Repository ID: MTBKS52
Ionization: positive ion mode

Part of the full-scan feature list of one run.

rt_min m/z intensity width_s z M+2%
3.50 436.185 2.7e1 4 - -
3.52 111.980 1.1e1 4 - -
3.53 130.971 4.2e1 4 - -
3.55 127.078 3.4e1 3 - -
3.55 370.204 2.4e1 4 - -
3.55 594.811 1.9e1 4 - -
3.55 356.198 1.2e1 3 - -
3.56 342.175 2.0e1 4 - -
3.56 158.003 1.8e1 5 - -
3.59 296.136 1.0e1 2 - -
3.59 724.052 1.4e1 3 - -
3.60 607.606 5.5e1 2 - -
3.60 597.140 2.3e1 5 - -
3.61 634.062 4.1e1 3 - -
3.61 619.096 1.3e1 4 - -
3.61 1217.208 1.2e1 2 - -
3.62 158.007 2.1e1 7 - -
3.64 128.954 3.1e1 4 - -
3.64 102.018 1.1e1 3 - -
3.64 436.175 5.2e1 4 - -
3.64 156.972 1.2e1 13 - -
3.65 727.222 2.8e1 5 - -
3.66 128.956 4.1e1 4 - -
3.67 444.219 2.8e1 2 - -
3.67 112.017 1.3e1 8 - -
3.69 191.148 3.2e1 3 - -
3.69 452.160 2.0e1 4 - -
3.69 145.931 1.1e1 7 - -
3.70 114.973 1.1e1 6 - -
3.72 130.969 4.4e1 35 - -
3.72 158.005 3.0e1 9 - -
3.72 565.163 9.4e0 3 - -
3.73 113.969 4.4e1 9 - -
3.75 128.953 4.3e1 6 - -
3.75 186.961 2.9e1 24 - -
3.75 145.927 9.9e0 4 - -
3.76 406.164 5.5e1 5 - -
3.77 743.204 1.9e1 4 - -
3.78 265.158 5.6e1 3 - -
3.79 102.017 1.3e1 10 - -
3.80 603.133 4.3e1 6 - -
3.80 683.076 1.1e1 6 - -
3.81 1162.313 5.2e1 4 - -
3.81 608.115 4.4e1 8 - -
3.81 597.154 3.8e1 5 - -
3.81 1214.213 3.8e1 6 - -
3.81 635.077 3.6e1 3 - -
3.81 318.041 1.7e1 3 - -
3.81 924.611 1.2e1 3 - -
3.81 636.069 1.1e1 6 - -
3.83 727.213 4.8e1 4 - -
3.83 114.976 1.1e1 5 - -
3.85 339.551 1.9e1 4 - -
3.86 635.069 5.2e1 4 - -
3.86 607.603 3.8e1 6 - -
3.86 338.548 3.3e1 6 - -
3.86 620.100 1.2e1 4 - -
3.86 564.151 4.4e1 7 - -
3.86 597.143 4.2e1 4 - -
3.86 1163.304 2.4e1 6 - -
3.86 130.013 1.1e1 4 - -
3.86 110.016 1.0e1 7 - -
3.87 564.135 3.5e1 4 - -
3.87 601.115 2.5e1 3 - -
3.87 600.608 1.6e1 3 - -
3.87 583.637 1.2e1 5 - -
3.87 602.102 1.2e1 4 - -
3.88 592.110 4.4e1 2 - -
3.88 587.143 3.3e1 3 - -
3.88 666.077 1.0e1 3 - -
3.89 158.009 2.4e1 7 - -
3.89 591.611 1.9e1 3 - -
3.89 341.144 1.9e1 4 - -
3.89 115.967 1.0e1 4 - -
3.92 450.117 3.7e1 3 - -
3.92 227.170 2.2e1 3 - -
3.92 627.157 5.5e1 3 - -
3.92 612.719 3.3e1 4 - -
3.92 612.929 2.7e1 3 - -
3.92 442.134 2.7e1 4 - -
3.92 664.571 1.4e1 3 - -
3.92 969.653 1.3e1 2 - -
3.93 633.141 5.1e1 3 1 -
3.93 616.083 2.0e1 4 - -
3.93 1306.244 1.4e1 3 - -
3.93 754.059 1.2e1 3 - -
3.93 706.081 1.2e1 6 - -
3.94 333.039 2.2e1 4 - -
3.94 448.106 9.8e0 4 - -
3.95 787.218 2.6e1 2 - -
3.95 334.041 1.1e1 3 - -
3.97 757.220 4.9e1 3 - -
3.97 727.212 2.8e1 3 - -
3.97 641.289 1.3e1 4 - -
3.97 112.017 1.4e1 4 - -
3.98 175.153 4.2e1 3 - -
3.98 141.963 3.2e1 13 - -
3.98 114.974 1.4e1 7 - -
3.99 145.931 1.2e1 6 - -
4.00 186.965 3.3e1 5 - -
4.00 111.022 2.7e1 7 - -
4.00 130.012 1.3e1 3 - -
4.01 765.365 9.2e0 3 - -
4.02 128.953 3.8e1 18 - -
4.02 209.160 3.6e1 3 - -
4.03 653.307 5.7e1 4 - -
4.03 660.824 1.6e1 3 - -
4.03 110.018 1.2e1 7 - -
4.03 112.019 1.2e1 10 - -
4.03 102.015 1.0e1 5 - -
4.04 158.009 2.5e1 6 - -
4.05 128.956 4.1e1 8 - -
4.05 330.553 1.6e1 3 - -
4.06 451.124 3.7e1 3 - -
4.06 618.069 3.2e1 3 - -
4.06 1129.306 2.9e1 2 - -
4.06 619.075 2.3e1 3 - -
4.07 956.129 3.7e1 3 - -
4.07 433.113 3.0e1 3 - -
4.07 587.139 3.0e1 3 - -
4.08 1407.184 5.0e1 2 - -
4.08 732.050 3.0e1 2 - -
4.09 612.163 3.0e1 4 1 -
4.10 293.070 2.6e1 4 - -
4.11 431.104 5.0e1 3 - -
4.11 465.103 2.1e1 3 - -
4.11 592.258 1.5e1 2 - -
4.12 610.261 2.2e1 4 - -
4.13 151.042 5.0e1 3 - -
4.13 447.093 3.8e1 3 - -
4.13 169.048 1.2e1 3 - -
4.14 159.105 3.1e1 3 - -
4.15 664.075 5.7e1 4 1 -
4.15 141.962 2.8e1 17 - -
4.16 603.107 2.6e1 3 - -
4.16 901.162 1.5e1 4 - -
4.17 593.118 4.3e1 2 - -
4.17 591.609 4.1e1 3 - -
4.17 1746.388 1.5e1 3 1 -
4.18 620.086 1.4e1 5 - -
4.19 130.970 5.6e1 16 - -
4.19 611.172 4.9e1 4 - -
4.20 158.005 2.6e1 15 - -
4.20 110.021 1.3e1 15 - -
4.21 186.962 3.0e1 6 - -
4.21 111.987 1.0e1 3 - -
4.22 130.013 1.3e1 7 - -
4.23 112.961 1.4e1 3 - -
4.25 112.017 1.4e1 7 - -
4.25 237.192 5.4e1 2 - -
4.25 612.167 1.2e1 4 - -
4.27 100.510 1.0e1 3 - -
4.28 529.041 4.4e1 3 - -
4.28 1245.244 4.3e1 4 - -
4.28 633.123 3.1e1 3 - -
4.28 648.583 1.9e1 4 - -
4.28 738.076 1.7e1 4 - -
4.28 623.135 1.1e1 4 - -
4.29 1212.301 2.2e1 3 - -
4.29 325.051 2.0e1 5 - -
4.30 618.154 2.2e1 3 - -
4.30 553.314 1.1e1 3 - -
4.30 531.039 1.0e1 2 - -
4.30 594.313 1.3e1 5 - -
4.31 577.155 2.6e1 4 - -
4.31 145.936 1.2e1 13 - -
4.32 279.174 2.5e1 2 - -
4.35 111.986 1.4e1 3 - -
4.35 112.017 1.3e1 4 - -
4.35 156.969 1.0e1 3 - -
4.36 114.970 1.0e1 4 - -
4.37 158.008 2.3e1 8 - -
4.39 756.195 4.4e1 2 - -
4.39 202.094 3.0e1 3 - -
4.39 755.184 2.4e1 3 - -
4.39 426.023 1.6e1 3 - -
4.41 141.964 2.4e1 3 - -
4.41 820.206 1.5e1 4 - -
4.41 651.620 2.0e1 3 2 -
4.42 625.756 4.0e1 3 - -
4.42 785.192 2.0e1 3 - -
4.42 1926.418 1.6e1 3 - -
4.42 768.094 1.5e1 3 - -
4.43 340.049 3.1e1 3 - -
4.44 559.061 2.9e1 4 - -
4.45 112.019 1.4e1 5 - -
4.46 130.970 4.2e1 12 - -
4.46 578.168 1.2e1 4 - -
4.46 155.039 1.2e1 4 - -
4.46 115.965 1.1e1 6 - -
4.46 111.985 2.0e1 3 - -
4.46 593.153 1.8e1 6 - -
4.47 565.167 2.7e1 4 - -
4.47 102.014 1.2e1 10 - -
4.48 186.959 3.5e1 6 - -
4.48 577.166 2.2e1 2 - -
4.49 611.155 2.3e1 5 - -
4.49 736.748 1.4e1 4 3 -
4.50 772.231 2.0e1 3 - -
4.50 145.933 1.4e1 6 - -
4.51 110.020 1.7e1 5 - -
4.52 716.151 1.9e1 5 - -
4.52 112.958 1.1e1 3 - -
4.52 715.137 4.8e1 2 - -
4.52 685.148 4.3e1 4 - -
4.52 115.969 1.4e1 11 - -
4.52 112.016 1.2e1 4 - -
4.53 186.963 4.1e1 10 - -
4.53 332.219 3.9e1 2 - -
4.55 111.021 3.6e1 40 - -
4.56 158.009 2.8e1 5 - -
4.57 141.964 3.3e1 9 - -
4.58 757.203 5.2e1 3 - -
4.58 143.119 1.1e1 4 - -
4.59 462.281 1.0e1 5 - -
4.60 130.010 1.5e1 9 - -
4.60 102.012 1.3e1 4 - -
4.61 111.987 1.5e1 6 - -
4.62 112.018 1.7e1 7 - -
4.62 112.961 1.3e1 5 - -
4.63 163.138 2.2e1 4 - -
4.63 159.973 1.0e1 4 - -
4.63 158.003 2.7e1 9 - -
4.63 626.185 1.5e1 8 - -
4.63 607.172 1.5e1 3 - -
4.64 437.996 2.5e1 3 - -
4.64 114.973 1.4e1 10 - -
4.66 358.141 5.3e1 4 - -
4.68 112.020 1.7e1 4 - -
4.68 111.983 1.5e1 6 - -
4.68 169.982 1.2e1 5 - -
4.69 540.242 2.5e1 4 - -
4.69 522.214 1.3e1 3 - -
4.70 331.160 4.6e1 3 - -
4.72 158.007 2.3e1 6 - -
4.74 596.173 2.0e1 9 - -
4.74 159.965 1.0e1 7 - -
4.74 141.961 3.0e1 8 - -
4.74 448.099 1.2e1 3 - -
4.75 655.189 4.5e1 4 - -
4.75 111.021 4.2e1 11 - -
4.75 340.085 2.6e1 4 - -
4.76 625.166 2.7e1 3 - -
4.76 156.970 1.1e1 5 - -
4.77 115.967 1.4e1 8 - -
4.79 112.018 2.2e1 4 - -
4.79 130.013 1.1e1 5 - -
4.79 171.996 1.1e1 4 - -
4.79 139.028 1.0e1 4 - -
4.80 578.166 1.3e1 9 - -
4.81 186.961 3.3e1 14 - -
4.81 115.963 1.2e1 6 - -
4.84 147.046 4.1e1 3 - -
4.84 375.010 1.7e1 3 - -
4.84 165.057 9.5e0 4 - -
4.85 805.226 5.0e1 3 - -
4.85 856.165 3.7e1 2 - -
4.85 678.094 2.9e1 2 - -
4.85 165.060 1.1e1 4 - -
4.85 745.252 3.4e1 4 - -
4.85 806.444 1.9e1 5 - -
4.85 117.937 1.1e1 3 - -
4.86 812.664 3.3e1 3 - -
4.86 1571.436 2.3e1 3 - -
4.86 209.161 2.2e1 5 - -
4.87 797.662 2.6e1 4 - -
4.87 1564.335 1.9e1 3 - -
4.88 793.202 4.9e1 4 - -
4.88 1595.351 4.3e1 3 - -
4.88 648.088 3.3e1 3 - -
4.88 414.066 2.5e1 4 - -
4.88 785.201 2.1e1 6 - -
4.88 413.575 1.3e1 5 - -
4.89 413.066 2.9e1 4 - -
4.89 596.181 1.7e1 5 - -
4.89 624.277 1.5e1 5 - -
4.90 385.134 5.6e1 3 - -
4.90 510.123 1.4e1 2 - -
4.91 509.141 5.5e1 3 - -
4.92 624.289 1.8e1 8 - -
4.93 851.261 1.8e1 5 - -
4.93 102.016 1.2e1 5 - -
4.94 677.229 1.4e1 4 - -
4.94 169.980 1.0e1 8 - -
4.95 128.955 4.7e1 51 - -
4.96 567.175 5.3e1 2 - -
4.96 186.961 4.1e1 9 - -
4.96 581.156 1.9e1 3 - -
4.96 159.970 1.1e1 4 - -
4.97 579.181 1.6e1 5 - -
4.97 112.959 1.2e1 7 - -
4.98 182.193 4.8e1 4 - -
4.99 672.197 2.4e1 4 - -
4.99 594.265 2.3e1 5 - -
4.99 495.131 1.6e1 5 - -
5.00 158.006 2.7e1 24 - -
5.00 171.998 1.2e1 4 - -
5.00 114.974 1.1e1 2 - -
5.01 141.962 3.5e1 10 - -
5.02 594.274 4.5e1 5 - -
5.02 145.934 1.5e1 4 - -
5.03 569.317 5.2e1 2 - -
5.05 655.193 3.8e1 3 - -
5.05 625.268 1.3e1 4 - -
5.06 111.987 1.8e1 7 - -
5.07 594.266 2.3e1 5 - -
5.08 509.130 5.3e1 3 - -
5.12 317.031 3.6e1 4 - -
5.12 594.283 1.5e1 7 - -
5.13 552.266 2.0e1 4 - -
5.14 145.931 1.2e1 10 - -
5.15 787.217 2.5e1 4 - -
5.15 102.017 1.6e1 4 - -
5.15 191.148 1.1e1 4 - -
5.15 100.508 9.7e0 5 - -
5.16 393.212 1.7e1 4 - -
5.17 588.324 1.8e1 2 - -
5.20 433.118 4.3e1 2 - -
5.20 477.288 1.6e1 3 - -
5.22 114.973 1.5e1 5 - -
5.22 339.125 1.1e1 5 - -
5.23 354.097 4.9e1 3 - -
5.23 357.138 3.0e1 3 - -
5.23 100.511 1.0e1 7 - -
5.23 550.247 1.1e1 6 - -
5.24 105.035 2.7e1 4 - -
5.26 891.189 4.7e1 3 - -
5.26 844.177 1.1e1 4 - -
5.28 159.969 1.4e1 5 - -
5.28 857.209 1.3e1 2 - -
5.29 829.185 3.9e1 6 - -
5.29 401.164 1.2e1 4 - -
5.29 877.155 1.0e1 4 - -
5.29 771.229 2.2e1 4 - -
5.30 522.249 3.6e1 3 1 -
5.30 1531.321 3.5e1 2 - -
5.30 525.122 2.8e1 4 - -
5.31 495.561 2.1e1 4 - -
5.31 830.179 2.1e1 3 - -
5.31 169.983 1.3e1 3 - -
5.31 114.971 1.1e1 11 - -
5.33 110.021 2.0e1 12 - -
5.34 948.466 1.2e1 5 - -
5.34 143.964 1.0e1 3 - -
5.34 186.962 3.4e1 9 - -
5.34 111.985 2.0e1 12 - -
5.34 102.017 1.3e1 2 - -
5.35 195.143 3.1e1 2 - -
5.35 171.996 1.0e1 5 - -
5.36 133.104 1.0e1 4 - -
5.40 169.978 1.5e1 4 - -
5.40 835.283 1.4e1 4 - -
5.41 145.931 1.6e1 10 - -
5.41 115.969 1.6e1 4 - -
5.41 117.939 9.8e0 11 - -
5.42 112.966 1.3e1 4 - -
5.42 100.509 1.2e1 5 - -
5.48 158.007 3.0e1 14 - -
5.48 110.020 2.1e1 16 - -
5.48 111.989 2.0e1 6 - -
5.49 744.207 4.7e1 5 - -
5.49 175.151 3.2e1 3 - -
5.50 441.212 1.6e1 3 - -
5.51 186.960 3.8e1 9 - -
5.51 156.970 1.3e1 6 - -
5.52 331.086 4.6e1 4 - -
5.52 114.974 1.3e1 8 - -
5.53 771.214 2.4e1 4 - -
5.53 714.206 2.2e1 4 - -
5.53 241.888 9.1e0 3 - -
5.54 491.125 2.1e1 4 - -
5.55 141.963 3.8e1 25 - -
5.55 177.060 1.4e1 3 - -
5.56 715.201 2.5e1 4 - -
5.56 835.259 1.5e1 3 - -
5.57 111.986 1.7e1 8 - -
5.57 112.961 1.5e1 4 - -
5.59 171.994 1.5e1 6 - -
5.61 158.007 2.2e1 5 - -
5.63 660.195 3.1e1 4 - -
5.64 115.967 1.7e1 6 - -
5.65 719.216 5.6e1 3 - -
5.65 102.017 1.6e1 8 - -
5.65 171.998 1.5e1 8 - -
5.65 100.510 9.7e0 10 - -
5.66 599.305 2.8e1 3 - -
5.66 158.004 2.2e1 3 - -
5.67 139.992 1.0e1 5 - -
5.71 741.205 2.0e1 5 - -
5.72 186.963 3.8e1 7 - -
5.72 515.257 1.2e1 3 - -
5.72 117.941 1.0e1 5 - -
5.72 112.018 2.5e1 28 - -
5.73 112.959 1.2e1 4 - -
5.74 114.973 1.6e1 9 - -
5.76 115.971 1.3e1 4 - -
5.78 156.974 1.2e1 5 - -
5.78 330.084 2.1e1 3 - -
5.79 331.085 5.0e1 4 - -
5.79 112.020 2.1e1 10 - -
